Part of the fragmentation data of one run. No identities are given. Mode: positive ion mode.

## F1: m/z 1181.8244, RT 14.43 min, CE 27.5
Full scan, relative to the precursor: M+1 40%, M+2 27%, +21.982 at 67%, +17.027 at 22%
```
91.949 -> I=49
155.848 -> I=30
186.077 -> I=41
204.087 -> I=66
276.219 -> I=30
617.587 -> I=34
636.631 -> I=100
827.571 -> I=39
```

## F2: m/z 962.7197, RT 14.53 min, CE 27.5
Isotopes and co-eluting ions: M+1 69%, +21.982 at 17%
```
81.070 -> I=9
91.949 -> I=32
96.097 -> I=8
180.948 -> I=8
219.175 -> I=17
265.253 -> I=11
315.235 -> I=9
603.537 -> I=100
661.404 -> I=10
683.928 -> I=10
826.574 -> I=67
```

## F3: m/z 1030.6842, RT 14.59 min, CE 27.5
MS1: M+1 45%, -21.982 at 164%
```
91.948 -> I=47
91.954 -> I=46
110.867 -> I=26
111.088 -> I=20
137.125 -> I=23
184.074 -> I=54
386.146 -> I=35
638.561 -> I=35
769.473 -> I=38
812.519 -> I=38
1030.675 -> I=100
```

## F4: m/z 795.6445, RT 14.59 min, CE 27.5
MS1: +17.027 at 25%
```
86.097 -> I=6
91.950 -> I=16
184.074 -> I=100
185.078 -> I=11
201.041 -> I=5
237.261 -> I=5
239.192 -> I=5
239.238 -> I=5
243.951 -> I=5
366.949 -> I=6
```

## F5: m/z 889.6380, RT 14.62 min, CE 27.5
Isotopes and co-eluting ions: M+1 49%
```
73.906 -> I=6
73.911 -> I=6
76.923 -> I=6
86.097 -> I=23
91.952 -> I=25
146.983 -> I=13
184.058 -> I=8
558.524 -> I=8
578.846 -> I=7
587.160 -> I=7
638.589 -> I=100
762.579 -> I=52
833.557 -> I=8
```

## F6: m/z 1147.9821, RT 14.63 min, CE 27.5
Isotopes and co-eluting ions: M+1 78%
```
91.950 -> I=16
183.065 -> I=6
195.799 -> I=7
218.762 -> I=6
251.285 -> I=6
329.709 -> I=7
349.808 -> I=6
553.461 -> I=15
617.425 -> I=9
617.514 -> I=100
906.501 -> I=8
966.329 -> I=8
```

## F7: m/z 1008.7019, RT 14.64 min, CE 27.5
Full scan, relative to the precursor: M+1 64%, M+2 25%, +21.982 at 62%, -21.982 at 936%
```
120.966 -> I=22
164.009 -> I=22
184.074 -> I=23
195.821 -> I=16
313.713 -> I=17
341.303 -> I=16
391.390 -> I=18
398.429 -> I=16
453.220 -> I=18
616.810 -> I=16
649.518 -> I=100
747.494 -> I=24
```

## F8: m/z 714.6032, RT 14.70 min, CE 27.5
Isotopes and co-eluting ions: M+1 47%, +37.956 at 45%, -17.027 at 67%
```
58.089 -> I=17
69.941 -> I=19
91.951 -> I=100
181.113 -> I=20
297.923 -> I=23
335.886 -> I=21
502.244 -> I=23
```

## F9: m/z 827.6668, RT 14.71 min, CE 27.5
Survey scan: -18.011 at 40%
```
91.954 -> I=12
184.074 -> I=100
185.077 -> I=19
186.079 -> I=6
751.491 -> I=4
```

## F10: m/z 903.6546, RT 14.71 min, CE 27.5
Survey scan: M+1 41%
```
86.097 -> I=15
91.949 -> I=7
91.954 -> I=9
146.982 -> I=13
257.067 -> I=5
652.602 -> I=100
775.264 -> I=5
776.593 -> I=51
835.664 -> I=13
```

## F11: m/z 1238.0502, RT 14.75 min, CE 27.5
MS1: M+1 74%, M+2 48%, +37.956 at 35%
```
86.097 -> I=26
91.951 -> I=78
219.097 -> I=18
251.086 -> I=18
617.513 -> I=67
622.825 -> I=17
641.167 -> I=20
643.528 -> I=100
649.572 -> I=20
652.604 -> I=28
653.608 -> I=31
716.478 -> I=23
1184.095 -> I=22
```

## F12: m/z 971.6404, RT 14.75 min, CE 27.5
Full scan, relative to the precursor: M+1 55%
```
86.097 -> I=25
91.949 -> I=7
146.982 -> I=13
652.601 -> I=100
776.596 -> I=64
835.673 -> I=12
```

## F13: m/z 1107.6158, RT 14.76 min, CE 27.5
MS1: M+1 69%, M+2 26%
```
86.097 -> I=12
91.950 -> I=26
96.886 -> I=9
103.873 -> I=8
230.802 -> I=8
347.886 -> I=8
444.129 -> I=8
652.603 -> I=100
776.600 -> I=79
781.878 -> I=9
835.662 -> I=35
982.773 -> I=9
```

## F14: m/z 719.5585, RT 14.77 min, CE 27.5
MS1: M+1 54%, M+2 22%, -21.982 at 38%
```
91.952 -> I=46
184.074 -> I=100
185.076 -> I=14
438.938 -> I=14
440.291 -> I=14
638.890 -> I=15
```

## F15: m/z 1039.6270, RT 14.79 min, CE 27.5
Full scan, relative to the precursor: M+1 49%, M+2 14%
```
86.097 -> I=19
91.948 -> I=13
91.954 -> I=10
113.121 -> I=5
117.864 -> I=5
146.983 -> I=12
244.886 -> I=6
295.796 -> I=7
584.622 -> I=6
652.601 -> I=91
776.459 -> I=7
776.594 -> I=100
835.668 -> I=48
```

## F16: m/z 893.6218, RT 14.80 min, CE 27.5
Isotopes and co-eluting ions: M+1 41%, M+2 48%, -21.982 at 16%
```
86.097 -> I=43
91.949 -> I=22
91.955 -> I=19
146.982 -> I=11
184.074 -> I=82
594.579 -> I=12
652.603 -> I=100
776.598 -> I=64
825.554 -> I=30
```

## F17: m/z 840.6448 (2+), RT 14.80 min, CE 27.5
```
184.074 -> I=100
840.644 -> I=4
```

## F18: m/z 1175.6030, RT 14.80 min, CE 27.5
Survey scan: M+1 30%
```
91.951 -> I=100
94.949 -> I=24
110.010 -> I=27
217.913 -> I=24
370.068 -> I=26
652.601 -> I=57
776.591 -> I=87
792.669 -> I=27
835.673 -> I=56
976.551 -> I=31
```

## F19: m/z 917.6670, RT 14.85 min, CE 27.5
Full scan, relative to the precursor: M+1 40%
```
76.911 -> I=10
86.097 -> I=23
91.951 -> I=43
142.090 -> I=10
146.982 -> I=14
184.074 -> I=28
191.054 -> I=9
322.296 -> I=10
358.974 -> I=10
597.360 -> I=11
652.600 -> I=100
698.246 -> I=11
776.592 -> I=83
835.655 -> I=21
```

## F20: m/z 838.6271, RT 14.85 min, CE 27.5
```
86.097 -> I=36
87.100 -> I=13
91.949 -> I=6
91.955 -> I=6
146.982 -> I=48
148.987 -> I=5
184.074 -> I=40
653.606 -> I=25
654.610 -> I=36
655.614 -> I=100
778.602 -> I=10
779.606 -> I=42
```

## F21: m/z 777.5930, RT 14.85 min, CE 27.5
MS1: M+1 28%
```
82.939 -> I=16
91.949 -> I=36
91.955 -> I=26
146.982 -> I=22
184.074 -> I=94
185.078 -> I=31
188.011 -> I=15
294.776 -> I=14
653.605 -> I=100
```

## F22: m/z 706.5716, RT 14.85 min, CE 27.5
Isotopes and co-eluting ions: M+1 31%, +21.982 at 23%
```
56.028 -> I=31
57.034 -> I=54
57.070 -> I=94
66.093 -> I=26
70.002 -> I=26
71.086 -> I=98
74.900 -> I=30
85.102 -> I=65
91.951 -> I=100
91.956 -> I=27
166.180 -> I=26
257.780 -> I=29
572.126 -> I=30
```

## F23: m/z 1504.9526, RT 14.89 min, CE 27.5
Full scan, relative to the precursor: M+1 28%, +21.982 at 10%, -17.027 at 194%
```
126.055 -> I=28
138.055 -> I=22
144.066 -> I=27
186.077 -> I=48
187.080 -> I=13
204.087 -> I=100
205.092 -> I=32
206.092 -> I=14
264.269 -> I=64
265.273 -> I=33
290.086 -> I=10
633.635 -> I=12
634.637 -> I=10
1203.367 -> I=9
```

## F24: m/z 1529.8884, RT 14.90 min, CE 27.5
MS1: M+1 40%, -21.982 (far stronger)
```
111.996 -> I=11
267.074 -> I=13
352.061 -> I=21
369.418 -> I=13
652.615 -> I=17
894.130 -> I=13
1020.909 -> I=13
1199.826 -> I=54
1200.831 -> I=100
```

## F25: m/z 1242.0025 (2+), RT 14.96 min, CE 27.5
```
355.037 -> I=5
652.601 -> I=90
653.606 -> I=34
776.596 -> I=100
777.599 -> I=39
835.668 -> I=56
835.818 -> I=5
836.676 -> I=18
948.999 -> I=5
1541.813 -> I=5
1829.987 -> I=5
1979.197 -> I=6
```

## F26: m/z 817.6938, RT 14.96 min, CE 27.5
```
184.074 -> I=100
185.077 -> I=15
```

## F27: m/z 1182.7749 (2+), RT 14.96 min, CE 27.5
```
352.065 -> I=24
598.442 -> I=9
631.195 -> I=9
652.600 -> I=96
653.610 -> I=28
776.600 -> I=71
777.608 -> I=34
835.664 -> I=41
836.665 -> I=15
1199.810 -> I=100
1200.809 -> I=60
1511.879 -> I=14
1528.896 -> I=25
1529.899 -> I=35
```

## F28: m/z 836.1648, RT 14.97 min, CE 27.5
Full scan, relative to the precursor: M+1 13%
```
86.097 -> I=35
91.951 -> I=10
146.982 -> I=31
652.602 -> I=100
652.712 -> I=4
653.606 -> I=38
776.595 -> I=27
777.599 -> I=13
```

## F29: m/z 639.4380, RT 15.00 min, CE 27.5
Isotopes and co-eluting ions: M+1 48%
```
452.364 -> I=100
493.390 -> I=6
```

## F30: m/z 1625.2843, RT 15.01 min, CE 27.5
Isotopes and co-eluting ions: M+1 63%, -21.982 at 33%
```
146.982 -> I=43
626.590 -> I=45
627.591 -> I=34
652.599 -> I=100
653.612 -> I=33
654.613 -> I=21
750.578 -> I=40
751.577 -> I=20
752.588 -> I=18
776.592 -> I=86
835.671 -> I=31
947.819 -> I=16
1093.921 -> I=17
1361.209 -> I=18
```

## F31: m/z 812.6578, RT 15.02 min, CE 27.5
```
86.097 -> I=30
146.982 -> I=100
184.074 -> I=21
469.270 -> I=4
607.568 -> I=21
629.546 -> I=28
753.541 -> I=9
```

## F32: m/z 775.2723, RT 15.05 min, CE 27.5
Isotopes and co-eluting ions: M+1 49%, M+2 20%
```
86.097 -> I=5
91.058 -> I=4
91.949 -> I=6
167.056 -> I=8
184.074 -> I=100
185.077 -> I=7
225.044 -> I=7
227.041 -> I=5
239.095 -> I=14
240.097 -> I=10
241.093 -> I=8
299.062 -> I=4
```

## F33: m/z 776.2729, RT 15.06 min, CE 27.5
```
91.058 -> I=5
91.949 -> I=16
91.955 -> I=10
146.983 -> I=6
167.056 -> I=11
184.074 -> I=100
185.077 -> I=15
225.044 -> I=12
230.016 -> I=5
239.096 -> I=13
240.097 -> I=9
241.094 -> I=7
352.063 -> I=9
652.597 -> I=8
```

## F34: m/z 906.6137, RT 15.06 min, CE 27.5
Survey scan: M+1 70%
```
86.097 -> I=31
91.948 -> I=24
91.954 -> I=26
146.982 -> I=100
187.149 -> I=15
633.584 -> I=16
655.559 -> I=58
779.562 -> I=38
838.631 -> I=29
```

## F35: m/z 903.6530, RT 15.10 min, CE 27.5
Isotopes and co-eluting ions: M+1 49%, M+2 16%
```
86.097 -> I=24
91.953 -> I=13
146.982 -> I=16
184.075 -> I=9
588.264 -> I=4
597.920 -> I=4
652.498 -> I=7
652.603 -> I=100
776.594 -> I=52
835.664 -> I=13
```

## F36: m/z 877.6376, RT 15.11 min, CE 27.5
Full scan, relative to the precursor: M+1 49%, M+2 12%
```
86.097 -> I=28
146.982 -> I=17
184.074 -> I=39
185.078 -> I=4
626.587 -> I=100
750.580 -> I=63
809.653 -> I=15
```

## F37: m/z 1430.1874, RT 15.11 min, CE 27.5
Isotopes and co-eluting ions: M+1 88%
```
146.982 -> I=13
626.488 -> I=7
626.587 -> I=100
750.579 -> I=71
809.654 -> I=30
938.841 -> I=5
939.040 -> I=6
1120.608 -> I=5
1313.189 -> I=5
```

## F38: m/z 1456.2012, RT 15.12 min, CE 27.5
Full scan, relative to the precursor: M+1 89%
```
103.943 -> I=17
146.982 -> I=42
184.074 -> I=15
188.006 -> I=17
291.859 -> I=17
594.961 -> I=18
626.583 -> I=100
627.588 -> I=45
652.597 -> I=71
750.582 -> I=82
751.581 -> I=29
776.590 -> I=59
```

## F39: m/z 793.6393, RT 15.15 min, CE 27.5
```
91.950 -> I=6
184.074 -> I=57
185.077 -> I=20
186.078 -> I=13
252.269 -> I=9
253.273 -> I=5
264.269 -> I=100
265.273 -> I=59
282.280 -> I=7
283.283 -> I=7
```

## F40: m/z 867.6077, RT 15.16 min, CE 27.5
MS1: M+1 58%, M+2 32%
```
82.993 -> I=8
86.097 -> I=36
91.947 -> I=17
91.954 -> I=64
146.983 -> I=22
159.199 -> I=11
184.074 -> I=77
507.688 -> I=12
565.628 -> I=11
626.586 -> I=100
674.804 -> I=11
734.155 -> I=11
750.577 -> I=68
809.648 -> I=17
```

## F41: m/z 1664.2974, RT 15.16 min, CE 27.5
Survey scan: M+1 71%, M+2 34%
```
127.283 -> I=12
132.820 -> I=13
163.525 -> I=13
192.844 -> I=13
230.909 -> I=17
269.887 -> I=19
361.220 -> I=17
434.710 -> I=17
626.591 -> I=77
726.319 -> I=20
750.575 -> I=100
809.656 -> I=56
936.552 -> I=26
1189.378 -> I=30
```

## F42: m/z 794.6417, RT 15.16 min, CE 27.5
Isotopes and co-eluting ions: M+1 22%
```
91.948 -> I=8
91.954 -> I=8
184.074 -> I=100
185.077 -> I=6
186.079 -> I=8
252.270 -> I=6
253.272 -> I=5
264.269 -> I=61
265.273 -> I=64
266.276 -> I=17
283.285 -> I=7
585.085 -> I=5
746.342 -> I=4
```

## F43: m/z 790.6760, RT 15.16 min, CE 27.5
```
184.074 -> I=100
```

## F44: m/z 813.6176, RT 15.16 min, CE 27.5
```
86.097 -> I=5
184.074 -> I=100
```

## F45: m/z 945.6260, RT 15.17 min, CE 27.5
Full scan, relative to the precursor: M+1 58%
```
86.097 -> I=20
91.949 -> I=13
91.955 -> I=6
146.982 -> I=14
626.586 -> I=100
750.577 -> I=62
809.640 -> I=14
```

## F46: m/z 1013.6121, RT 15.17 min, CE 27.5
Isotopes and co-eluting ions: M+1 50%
```
86.097 -> I=25
91.950 -> I=28
146.982 -> I=13
222.825 -> I=6
262.275 -> I=7
626.586 -> I=93
654.553 -> I=21
750.580 -> I=100
809.651 -> I=52
```

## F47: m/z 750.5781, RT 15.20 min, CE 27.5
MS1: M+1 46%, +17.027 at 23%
```
91.948 -> I=24
91.954 -> I=30
146.982 -> I=39
150.154 -> I=15
184.074 -> I=27
187.810 -> I=14
202.001 -> I=15
359.977 -> I=16
626.584 -> I=100
```

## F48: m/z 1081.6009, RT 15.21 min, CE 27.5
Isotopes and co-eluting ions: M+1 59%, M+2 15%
```
86.097 -> I=19
91.952 -> I=87
136.851 -> I=10
152.121 -> I=10
413.448 -> I=12
557.748 -> I=12
626.586 -> I=82
730.374 -> I=12
750.581 -> I=100
809.646 -> I=46
1014.372 -> I=13
```

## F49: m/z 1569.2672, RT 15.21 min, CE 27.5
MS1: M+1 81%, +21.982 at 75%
```
184.074 -> I=100
231.237 -> I=8
348.991 -> I=8
446.440 -> I=9
462.211 -> I=9
531.626 -> I=9
570.866 -> I=9
587.664 -> I=9
626.594 -> I=10
655.811 -> I=10
751.163 -> I=10
809.648 -> I=13
1248.290 -> I=10
1293.670 -> I=10
```

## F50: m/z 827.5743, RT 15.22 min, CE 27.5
```
91.950 -> I=18
167.980 -> I=7
184.074 -> I=100
185.078 -> I=10
827.577 -> I=27
```

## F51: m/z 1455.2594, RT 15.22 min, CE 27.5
```
108.982 -> I=15
199.121 -> I=13
233.927 -> I=15
252.233 -> I=15
389.331 -> I=15
626.586 -> I=100
750.584 -> I=71
809.644 -> I=30
1060.842 -> I=17
```

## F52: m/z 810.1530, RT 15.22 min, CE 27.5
```
86.097 -> I=30
91.948 -> I=6
91.954 -> I=6
146.982 -> I=38
184.074 -> I=18
264.270 -> I=9
626.587 -> I=100
627.591 -> I=27
750.580 -> I=36
751.586 -> I=9
```

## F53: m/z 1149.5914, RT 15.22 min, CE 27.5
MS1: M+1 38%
```
86.097 -> I=16
91.951 -> I=100
271.031 -> I=21
626.591 -> I=80
750.576 -> I=98
761.968 -> I=18
809.648 -> I=48
```

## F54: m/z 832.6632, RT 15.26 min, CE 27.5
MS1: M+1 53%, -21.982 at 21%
```
91.949 -> I=1
184.074 -> I=1
340.308 -> I=1
652.608 -> I=1
832.666 -> I=100
```

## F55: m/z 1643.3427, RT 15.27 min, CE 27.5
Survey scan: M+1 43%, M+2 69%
```
229.566 -> I=7
322.845 -> I=7
350.563 -> I=9
832.666 -> I=100
833.676 -> I=59
1042.438 -> I=9
```

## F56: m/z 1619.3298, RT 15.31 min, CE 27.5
```
118.677 -> I=19
155.831 -> I=21
158.101 -> I=23
162.881 -> I=20
203.574 -> I=27
207.598 -> I=27
350.487 -> I=33
626.590 -> I=100
627.590 -> I=81
629.988 -> I=46
750.582 -> I=71
1100.992 -> I=40
1354.248 -> I=41
```

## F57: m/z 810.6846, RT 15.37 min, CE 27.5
```
86.097 -> I=30
91.953 -> I=4
146.982 -> I=25
184.074 -> I=100
264.270 -> I=23
626.588 -> I=11
627.592 -> I=83
751.583 -> I=24
```

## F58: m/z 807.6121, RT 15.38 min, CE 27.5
```
81.070 -> I=27
91.953 -> I=75
93.070 -> I=30
95.086 -> I=36
184.075 -> I=94
387.293 -> I=73
388.296 -> I=100
627.599 -> I=27
```

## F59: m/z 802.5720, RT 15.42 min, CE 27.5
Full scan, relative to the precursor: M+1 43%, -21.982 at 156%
```
91.952 -> I=10
167.981 -> I=13
184.074 -> I=100
185.078 -> I=17
186.079 -> I=7
802.575 -> I=40
```

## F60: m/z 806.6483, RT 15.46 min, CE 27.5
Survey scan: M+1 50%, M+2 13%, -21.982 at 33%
```
81.070 -> I=1
91.953 -> I=2
184.075 -> I=1
387.291 -> I=2
420.326 -> I=1
626.585 -> I=1
806.651 -> I=100
```

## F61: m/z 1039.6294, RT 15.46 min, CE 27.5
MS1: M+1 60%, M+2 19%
```
86.097 -> I=21
91.949 -> I=45
204.171 -> I=17
246.279 -> I=16
326.911 -> I=14
351.109 -> I=14
452.119 -> I=14
652.599 -> I=95
776.594 -> I=100
835.664 -> I=59
```

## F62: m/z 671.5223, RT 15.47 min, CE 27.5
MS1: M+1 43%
```
91.953 -> I=15
529.384 -> I=11
567.440 -> I=11
585.449 -> I=12
615.456 -> I=11
671.524 -> I=100
```

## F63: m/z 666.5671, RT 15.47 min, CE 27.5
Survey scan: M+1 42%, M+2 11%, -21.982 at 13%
```
52.009 -> I=34
91.951 -> I=100
178.154 -> I=47
194.937 -> I=42
206.106 -> I=45
```

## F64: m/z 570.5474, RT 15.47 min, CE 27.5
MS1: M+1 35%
```
57.070 -> I=63
69.070 -> I=29
71.086 -> I=43
81.070 -> I=53
83.086 -> I=45
85.102 -> I=61
91.950 -> I=59
95.086 -> I=75
109.102 -> I=69
111.117 -> I=36
225.223 -> I=60
461.566 -> I=30
514.398 -> I=34
570.547 -> I=100
```

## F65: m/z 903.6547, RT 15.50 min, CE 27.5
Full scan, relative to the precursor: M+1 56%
```
86.097 -> I=19
91.950 -> I=5
146.982 -> I=16
184.074 -> I=17
652.602 -> I=100
776.596 -> I=54
835.667 -> I=17
```

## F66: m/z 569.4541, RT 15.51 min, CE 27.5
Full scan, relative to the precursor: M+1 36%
```
91.950 -> I=52
173.916 -> I=10
351.688 -> I=11
457.327 -> I=13
506.423 -> I=9
512.383 -> I=15
513.395 -> I=22
529.524 -> I=11
561.976 -> I=15
569.455 -> I=100
```

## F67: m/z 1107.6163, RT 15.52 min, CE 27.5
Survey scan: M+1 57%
```
86.097 -> I=16
89.895 -> I=9
91.953 -> I=29
103.017 -> I=9
146.983 -> I=22
259.715 -> I=10
414.859 -> I=11
652.602 -> I=100
776.595 -> I=68
835.663 -> I=29
```

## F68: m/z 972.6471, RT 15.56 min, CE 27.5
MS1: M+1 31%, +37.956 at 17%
```
81.974 -> I=10
86.097 -> I=21
91.951 -> I=51
134.005 -> I=11
141.826 -> I=10
146.982 -> I=14
652.604 -> I=12
653.604 -> I=100
679.028 -> I=12
777.596 -> I=66
836.664 -> I=18
951.476 -> I=12
```

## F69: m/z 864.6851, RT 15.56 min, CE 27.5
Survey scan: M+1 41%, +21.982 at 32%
```
86.096 -> I=7
91.949 -> I=16
95.086 -> I=4
123.929 -> I=4
146.983 -> I=6
184.074 -> I=100
418.720 -> I=5
633.416 -> I=4
694.431 -> I=4
806.635 -> I=7
```

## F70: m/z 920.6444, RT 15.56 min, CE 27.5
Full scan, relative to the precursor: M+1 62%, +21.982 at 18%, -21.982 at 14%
```
86.097 -> I=26
91.954 -> I=100
255.047 -> I=24
301.713 -> I=21
364.024 -> I=21
600.299 -> I=27
617.874 -> I=26
652.600 -> I=97
655.611 -> I=28
776.593 -> I=68
```

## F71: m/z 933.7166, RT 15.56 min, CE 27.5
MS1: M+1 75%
```
91.949 -> I=93
184.020 -> I=25
335.220 -> I=40
389.186 -> I=24
392.233 -> I=22
407.731 -> I=27
653.478 -> I=38
712.787 -> I=23
737.840 -> I=27
893.036 -> I=31
912.547 -> I=26
933.707 -> I=100
```

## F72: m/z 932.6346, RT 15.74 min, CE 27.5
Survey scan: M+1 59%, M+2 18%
```
75.913 -> I=16
86.097 -> I=37
91.951 -> I=67
126.148 -> I=12
146.982 -> I=100
374.682 -> I=15
659.597 -> I=27
681.582 -> I=96
751.310 -> I=15
805.564 -> I=48
839.882 -> I=16
864.638 -> I=40
924.269 -> I=14
```

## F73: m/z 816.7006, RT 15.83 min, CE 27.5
```
86.097 -> I=4
91.950 -> I=10
184.074 -> I=100
185.077 -> I=9
```

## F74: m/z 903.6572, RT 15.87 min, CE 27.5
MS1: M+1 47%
```
86.097 -> I=30
91.950 -> I=31
91.955 -> I=11
97.130 -> I=11
146.982 -> I=21
149.016 -> I=11
184.074 -> I=86
309.718 -> I=12
548.540 -> I=11
575.104 -> I=15
652.602 -> I=100
702.235 -> I=11
776.596 -> I=51
835.667 -> I=17
```

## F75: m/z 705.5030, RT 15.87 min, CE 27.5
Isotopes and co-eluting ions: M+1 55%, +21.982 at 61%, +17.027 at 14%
```
66.903 -> I=36
71.086 -> I=67
91.954 -> I=71
291.772 -> I=46
327.079 -> I=67
413.383 -> I=44
579.359 -> I=98
636.483 -> I=42
705.501 -> I=100
```

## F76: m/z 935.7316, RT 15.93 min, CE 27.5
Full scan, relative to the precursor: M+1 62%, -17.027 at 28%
```
88.022 -> I=16
91.951 -> I=54
219.117 -> I=13
292.224 -> I=12
337.237 -> I=19
339.107 -> I=12
376.005 -> I=12
394.259 -> I=12
403.285 -> I=12
421.109 -> I=12
655.486 -> I=39
712.944 -> I=14
719.382 -> I=14
935.737 -> I=100
```

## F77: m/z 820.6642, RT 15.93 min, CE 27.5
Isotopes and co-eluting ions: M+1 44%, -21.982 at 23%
```
66.933 -> I=6
91.951 -> I=23
107.893 -> I=6
147.825 -> I=6
184.074 -> I=24
184.192 -> I=6
207.770 -> I=6
209.796 -> I=7
221.835 -> I=7
254.064 -> I=7
346.685 -> I=7
489.740 -> I=8
820.667 -> I=100
```

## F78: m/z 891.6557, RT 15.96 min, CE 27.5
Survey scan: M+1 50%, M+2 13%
```
86.097 -> I=19
91.952 -> I=6
146.982 -> I=15
640.602 -> I=100
764.596 -> I=67
823.669 -> I=16
```

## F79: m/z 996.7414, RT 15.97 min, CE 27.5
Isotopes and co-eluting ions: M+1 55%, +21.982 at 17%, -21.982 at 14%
```
91.954 -> I=51
97.065 -> I=14
112.896 -> I=16
155.186 -> I=14
219.175 -> I=31
309.038 -> I=15
387.291 -> I=100
392.292 -> I=31
560.038 -> I=19
```

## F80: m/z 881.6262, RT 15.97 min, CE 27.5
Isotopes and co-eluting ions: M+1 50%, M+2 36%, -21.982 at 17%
```
86.097 -> I=19
91.950 -> I=52
146.982 -> I=24
184.075 -> I=16
389.700 -> I=15
465.940 -> I=13
605.069 -> I=13
640.602 -> I=100
762.998 -> I=13
764.593 -> I=50
868.070 -> I=14
```

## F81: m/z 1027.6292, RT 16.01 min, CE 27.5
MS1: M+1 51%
```
86.097 -> I=18
91.950 -> I=12
146.982 -> I=11
192.007 -> I=5
209.940 -> I=5
232.036 -> I=5
361.103 -> I=5
389.836 -> I=6
640.603 -> I=73
764.596 -> I=100
823.668 -> I=36
```

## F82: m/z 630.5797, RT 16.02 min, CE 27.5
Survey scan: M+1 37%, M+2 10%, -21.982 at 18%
```
51.055 -> I=3
86.975 -> I=4
91.950 -> I=21
94.965 -> I=4
203.024 -> I=4
262.253 -> I=9
284.082 -> I=4
427.517 -> I=4
456.012 -> I=4
630.582 -> I=100
```

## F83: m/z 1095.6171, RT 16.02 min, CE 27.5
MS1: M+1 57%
```
86.097 -> I=22
91.950 -> I=33
146.982 -> I=17
271.068 -> I=9
333.738 -> I=9
337.291 -> I=8
368.118 -> I=8
568.494 -> I=8
640.602 -> I=100
764.596 -> I=93
823.668 -> I=45
```

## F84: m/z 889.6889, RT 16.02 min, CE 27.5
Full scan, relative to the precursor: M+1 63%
```
91.953 -> I=75
131.885 -> I=16
321.352 -> I=20
609.449 -> I=45
681.664 -> I=23
889.694 -> I=100
```

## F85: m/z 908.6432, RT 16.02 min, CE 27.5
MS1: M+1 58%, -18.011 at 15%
```
72.996 -> I=13
86.097 -> I=29
91.951 -> I=83
101.893 -> I=13
146.983 -> I=23
214.878 -> I=15
219.044 -> I=15
247.894 -> I=12
406.876 -> I=14
640.604 -> I=100
764.599 -> I=88
840.605 -> I=16
```

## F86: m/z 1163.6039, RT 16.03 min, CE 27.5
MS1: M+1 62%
```
86.097 -> I=13
91.951 -> I=53
107.968 -> I=12
146.983 -> I=11
640.604 -> I=67
748.088 -> I=13
764.594 -> I=100
823.663 -> I=52
908.045 -> I=15
1030.856 -> I=16
```

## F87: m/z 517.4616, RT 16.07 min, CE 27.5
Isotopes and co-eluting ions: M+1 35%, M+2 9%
```
59.028 -> I=4
81.965 -> I=5
91.920 -> I=6
91.952 -> I=13
100.939 -> I=4
127.001 -> I=5
149.096 -> I=7
191.108 -> I=9
250.149 -> I=5
330.280 -> I=5
517.464 -> I=100
```

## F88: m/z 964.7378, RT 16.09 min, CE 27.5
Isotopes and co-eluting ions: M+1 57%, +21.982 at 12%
```
91.954 -> I=31
97.101 -> I=9
142.027 -> I=10
146.883 -> I=9
218.783 -> I=9
219.176 -> I=25
229.811 -> I=8
338.878 -> I=8
484.358 -> I=9
605.550 -> I=100
622.840 -> I=9
722.877 -> I=10
746.312 -> I=9
807.346 -> I=9
```

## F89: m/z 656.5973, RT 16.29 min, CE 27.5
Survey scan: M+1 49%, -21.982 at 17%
```
91.953 -> I=16
95.086 -> I=6
121.006 -> I=5
156.912 -> I=4
173.181 -> I=4
183.175 -> I=8
198.898 -> I=4
254.054 -> I=5
257.214 -> I=5
261.015 -> I=4
439.381 -> I=28
552.855 -> I=5
580.163 -> I=5
656.597 -> I=100
```

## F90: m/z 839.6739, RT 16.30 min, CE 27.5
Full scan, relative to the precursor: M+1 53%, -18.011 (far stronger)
```
91.948 -> I=23
91.954 -> I=36
111.079 -> I=18
167.031 -> I=19
184.074 -> I=78
305.799 -> I=18
319.225 -> I=29
325.292 -> I=22
360.726 -> I=18
366.131 -> I=21
408.460 -> I=20
639.502 -> I=34
807.254 -> I=24
839.671 -> I=100
```

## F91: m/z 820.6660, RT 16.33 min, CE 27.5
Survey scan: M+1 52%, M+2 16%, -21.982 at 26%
```
91.948 -> I=1
91.954 -> I=1
155.903 -> I=1
184.075 -> I=2
306.967 -> I=1
504.526 -> I=1
533.150 -> I=1
558.698 -> I=1
658.619 -> I=1
786.689 -> I=1
820.666 -> I=100
```

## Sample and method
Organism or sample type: Mus musculus
MS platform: Thermo Q Exactive Orbitrap
Study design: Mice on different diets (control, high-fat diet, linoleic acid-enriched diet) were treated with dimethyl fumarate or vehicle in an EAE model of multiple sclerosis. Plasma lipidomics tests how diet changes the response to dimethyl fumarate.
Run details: material: blood plasma; medium: high-fat diet; treatment: vehicle; diet: HFD; chromatography: Reversed phase; Thermo Acclaim C30 (150 x 2.1mm,3um)
Dataset: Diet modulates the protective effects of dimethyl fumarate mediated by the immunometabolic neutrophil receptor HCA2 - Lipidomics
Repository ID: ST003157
